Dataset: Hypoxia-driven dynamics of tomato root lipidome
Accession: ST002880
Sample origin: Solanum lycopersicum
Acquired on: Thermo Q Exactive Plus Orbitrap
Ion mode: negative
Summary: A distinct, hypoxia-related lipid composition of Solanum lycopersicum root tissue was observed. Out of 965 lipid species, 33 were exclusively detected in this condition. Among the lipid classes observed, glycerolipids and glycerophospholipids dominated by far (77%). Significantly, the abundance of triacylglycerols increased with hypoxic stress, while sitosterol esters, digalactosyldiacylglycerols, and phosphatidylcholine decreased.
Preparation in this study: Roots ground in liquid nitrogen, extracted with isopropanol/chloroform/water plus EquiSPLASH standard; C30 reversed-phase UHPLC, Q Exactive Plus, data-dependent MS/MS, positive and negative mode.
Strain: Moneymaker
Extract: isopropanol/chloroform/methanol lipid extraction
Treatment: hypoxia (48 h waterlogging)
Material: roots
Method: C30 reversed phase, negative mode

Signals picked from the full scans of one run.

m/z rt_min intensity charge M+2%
199.8504 10.84 3.3e5 - -
618.4774 10.84 2.6e5 1 -
257.9085 10.84 1.2e5 - -
113.0239 10.84 1.2e5 - -
115.9607 10.84 1.0e5 - -
159.0410 10.84 6.5e4 - -
824.5448 10.86 1.6e5 1 16
778.5031 10.89 2.5e5 1 18
134.9206 10.89 1.9e5 - -
332.8266 10.89 9.9e4 - -
148.9379 10.89 9.4e4 - -
127.0388 10.89 9.1e4 - -
226.9781 10.92 3.7e5 - -
115.9151 10.92 1.4e5 - -
115.8785 10.92 1.2e5 - -
144.9163 10.92 9.0e4 - -
158.8921 10.92 7.0e4 - -
116.8862 10.92 6.9e4 - -
164.8945 10.92 6.8e4 - -
682.4458 10.92 5.7e4 1 -
112.9977 10.92 5.3e4 - -
162.8924 10.94 1.7e5 1 -
210.9159 10.94 1.1e5 - -
119.9230 10.94 1.1e5 - -
667.5312 10.94 9.6e4 1 -
204.8819 10.94 5.9e4 - -
145.0495 10.97 3.4e5 - -
722.4768 10.97 1.7e5 1 -
752.5233 10.97 1.4e5 1 -
160.9173 11.00 2.3e5 - -
112.9883 11.00 1.6e5 - -
112.9449 11.00 1.6e5 - -
112.9802 11.00 1.6e5 - -
567.3903 11.00 1.5e5 1 -
114.9885 11.00 1.3e5 - -
158.9679 11.00 1.1e5 - -
158.9688 11.00 9.9e4 - -
158.9088 11.00 8.6e4 - -
111.0074 11.00 5.9e4 - -
717.4715 11.02 2.3e5 1 16
144.9283 11.02 8.9e4 - -
957.5793 11.02 6.4e4 1 -
112.9808 11.08 1.5e5 - -
115.9159 11.08 1.1e5 - -
159.0391 11.08 8.6e4 - -
564.4034 11.08 8.6e4 1 -
116.9314 11.08 7.7e4 - -
696.4612 11.08 7.7e4 - -
144.9586 11.08 7.2e4 - -
793.5121 11.08 5.6e4 - -
684.4611 11.11 2.4e5 1 13
113.0230 11.11 2.2e5 - -
744.5270 11.11 1.8e5 1 20
526.4477 11.11 1.2e5 1 -
456.2187 11.11 1.1e5 1 -
116.9237 11.11 9.6e4 - -
411.2210 11.11 8.4e4 - -
248.9603 11.11 6.6e4 - -
594.4354 11.11 6.3e4 1 -
115.8800 11.11 5.4e4 - -
117.9177 11.13 4.9e5 - -
920.5955 11.13 3.9e5 1 18
815.4987 11.13 3.3e5 1 14
841.5138 11.13 2.4e5 1 -
115.9155 11.13 1.2e5 - -
640.4248 11.13 6.5e4 - -
652.4562 11.16 5.2e5 1 10
794.4971 11.16 1.1e5 1 -
623.4529 11.16 6.2e4 1 -
725.5219 11.16 6.1e4 1 -
776.5534 11.19 2.7e5 1 13
819.5022 11.19 1.7e5 - -
597.1887 11.19 1.5e5 1 -
551.1989 11.19 8.3e4 1 -
112.9463 11.24 8.7e4 - -
710.4766 11.28 1.1e5 1 -
217.8534 11.30 1.6e5 - -
714.5082 11.33 4.8e4 - -
973.4746 11.36 7.7e4 1 -
972.4763 11.38 6.2e4 - -
764.5251 11.40 7.9e4 - -
877.2157 11.42 4.4e5 1 64
239.0594 11.42 1.1e5 - -
313.0784 11.42 5.7e4 - -
933.5039 11.44 3.0e5 1 21
887.5139 11.44 2.9e5 1 15
636.4245 11.44 9.3e4 - -
146.9223 11.45 3.0e5 - -
945.5799 11.45 5.0e4 1 -
739.4559 11.48 7.9e4 1 -
109.2903 11.48 6.4e4 - -
799.5328 11.51 6.4e4 - -
789.5142 11.51 5.7e4 1 -
116.8860 11.51 4.8e4 - -
117.9177 11.54 3.5e5 - -
112.9458 11.54 1.4e5 - -
115.8784 11.54 7.5e4 - -
112.9799 11.56 1.5e5 - -
341.8572 11.56 1.5e5 - -
160.9344 11.56 7.6e4 - -
112.9896 11.56 6.5e4 - -
756.4822 11.59 5.1e5 1 12
226.9780 11.59 2.4e5 - -
782.4977 11.59 1.9e5 1 -
259.9006 11.59 1.7e5 - -
199.8503 11.59 1.5e5 1 -
303.8985 11.59 1.1e5 1 -
206.9721 11.59 8.2e4 - -
201.8583 11.59 7.8e4 - -
115.9151 11.59 7.8e4 - -
210.9158 11.59 7.7e4 - -
206.8827 11.59 7.3e4 - -
144.9282 11.59 6.0e4 - -
144.9162 11.59 5.0e4 - -
114.9327 11.62 4.7e5 - -
112.9883 11.62 1.6e5 - -
342.8551 11.62 1.5e5 - -
173.9253 11.62 1.3e5 - -
112.9802 11.62 1.3e5 - -
213.9102 11.62 1.2e5 - -
788.5358 11.62 9.8e4 - -
792.5361 11.62 9.0e4 - -
336.8557 11.62 8.0e4 - -
551.1985 11.62 7.6e4 - -
407.1687 11.62 7.0e4 - -
583.1364 11.62 6.9e4 1 -
159.0404 11.62 6.9e4 - -
334.8549 11.62 5.2e4 - -
333.8560 11.62 5.2e4 - -
257.9084 11.62 4.9e4 - -
200.8840 11.62 4.9e4 - -
144.9797 11.62 4.8e4 - -
819.5010 11.64 3.6e5 1 9
643.1786 11.64 1.6e5 1 20
740.5247 11.64 1.6e5 1 -
812.5453 11.64 1.6e5 1 -
765.5163 11.64 1.2e5 1 -
127.0388 11.64 9.5e4 - -
353.2123 11.64 7.0e4 - -
600.4665 11.64 6.3e4 - -
598.1915 11.64 5.3e4 - -
112.9442 11.70 9.5e4 - -
561.4192 11.72 7.0e4 - -
369.3374 11.75 5.1e5 1 -
791.5315 11.75 1.9e5 - -
384.2627 11.75 8.6e4 - -
148.9379 11.75 8.4e4 - -
127.0388 11.75 8.2e4 - -
885.4217 11.78 1.1e5 1 -
698.4770 11.80 5.2e5 1 11
145.0495 11.80 3.3e5 - -
884.4229 11.80 6.5e4 - -
836.4176 11.83 8.2e4 1 -
112.9977 11.83 6.2e4 - -
774.5293 11.88 4.8e5 - -
187.1332 11.88 4.8e4 - -
769.5031 11.91 3.1e5 1 17
383.2593 11.91 2.8e5 - -
728.4873 11.91 5.8e4 - -
146.9221 11.93 2.8e5 1 -
340.2363 11.93 2.8e5 - -
159.0390 11.93 1.2e5 - -
115.9595 11.93 1.2e5 - -
829.5128 11.93 9.2e4 1 -
117.0544 11.93 7.7e4 - -
843.4117 11.93 6.8e4 1 -
159.9817 11.93 5.4e4 - -
144.9784 11.93 5.2e4 - -
117.9177 11.96 4.7e5 - -
775.5329 11.96 3.6e5 - -
740.4873 11.96 2.8e5 1 16
136.8904 11.96 1.9e5 - -
487.3795 11.96 1.2e5 1 -
193.9306 11.96 6.5e4 - -
158.9675 11.99 1.4e5 - -
158.9103 11.99 1.2e5 - -
115.9149 11.99 1.1e5 - -
115.8783 11.99 1.1e5 - -
158.9832 11.99 6.6e4 - -
116.8867 11.99 6.2e4 - -
135.8936 11.99 6.2e4 - -
118.9351 12.01 1.6e5 - -
158.9800 12.01 9.5e4 - -
115.9227 12.01 8.6e4 - -
144.9280 12.01 6.2e4 - -
449.3637 12.01 5.8e4 1 -
838.5610 12.04 4.2e5 1 14
160.9783 12.04 2.5e5 1 -
158.9813 12.04 1.5e5 - -
754.5028 12.04 1.5e5 1 -
483.1958 12.04 9.3e4 1 -
783.5988 12.07 5.4e4 1 -
748.5140 12.09 3.5e5 1 25
858.4676 12.09 3.2e5 1 36
731.4871 12.09 2.0e5 1 -
870.5258 12.09 1.7e5 1 -
776.5362 12.09 1.6e5 1 -
815.4609 12.09 1.1e5 1 -
812.4615 12.09 8.9e4 1 -
759.2232 12.09 4.8e4 - -
